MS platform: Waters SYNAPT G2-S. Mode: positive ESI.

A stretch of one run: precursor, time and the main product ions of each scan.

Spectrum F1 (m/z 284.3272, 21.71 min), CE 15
BEGIN PEAKS
92.935=8;
110.056=11;
116.931=5;
118.007=44;
121.101=10;
147.026=3;
181.165=4;
222.214=5;
270.959=7;
284.327=100
END PEAKS

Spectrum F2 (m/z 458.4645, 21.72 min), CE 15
BEGIN PEAKS
91.053=6;
190.997=2;
212.233=29;
213.236=6;
366.405=54;
366.785=4;
367.407=21;
368.412=4;
458.461=52;
458.468=100
END PEAKS

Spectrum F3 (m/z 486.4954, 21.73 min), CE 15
BEGIN PEAKS
212.235=10;
231.060=3;
240.266=18;
290.281=3;
324.356=2;
394.434=70;
395.427=4;
395.437=18;
460.204=3;
486.495=100
END PEAKS

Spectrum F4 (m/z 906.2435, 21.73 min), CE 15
BEGIN PEAKS
147.062=29;
221.081=59;
266.996=45;
281.048=58;
341.011=80;
355.063=100;
357.059=38;
429.083=77;
430.080=47;
906.246=42
END PEAKS

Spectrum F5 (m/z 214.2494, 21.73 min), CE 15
BEGIN PEAKS
98.974=42;
116.017=32;
135.025=37;
151.126=26;
171.072=49;
176.100=35;
177.033=29;
214.247=100
END PEAKS

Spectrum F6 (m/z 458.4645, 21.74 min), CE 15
BEGIN PEAKS
58.065=3;
91.054=9;
212.234=19;
366.403=53;
367.282=3;
367.408=10;
368.404=3;
397.433=2;
426.140=3;
458.465=100
END PEAKS

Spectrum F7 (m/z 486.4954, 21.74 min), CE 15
BEGIN PEAKS
147.061=4;
212.236=6;
240.263=9;
325.266=4;
394.433=26;
394.440=10;
394.760=4;
395.437=9;
396.434=4;
486.495=100
END PEAKS

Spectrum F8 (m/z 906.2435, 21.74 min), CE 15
BEGIN PEAKS
207.029=39;
221.080=76;
222.081=31;
281.047=91;
341.013=100;
342.013=41;
355.065=82;
429.081=84;
430.085=61;
906.240=32
END PEAKS

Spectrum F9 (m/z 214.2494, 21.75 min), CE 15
BEGIN PEAKS
85.083=35;
116.931=35;
130.063=100;
152.950=63;
181.979=33;
188.234=85;
214.247=91
END PEAKS

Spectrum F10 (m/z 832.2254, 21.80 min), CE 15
BEGIN PEAKS
207.029=18;
221.079=32;
221.084=20;
266.994=15;
281.046=41;
341.010=27;
355.062=100;
356.066=40;
357.061=19;
832.224=35
END PEAKS

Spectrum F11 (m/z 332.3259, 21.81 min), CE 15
BEGIN PEAKS
91.053=17;
92.056=1;
240.265=47;
241.269=8;
332.326=100
END PEAKS

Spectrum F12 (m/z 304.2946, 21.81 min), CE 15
BEGIN PEAKS
81.070=2;
91.053=28;
147.086=2;
178.960=2;
212.234=69;
213.233=3;
213.241=4;
214.240=2;
304.295=100
END PEAKS
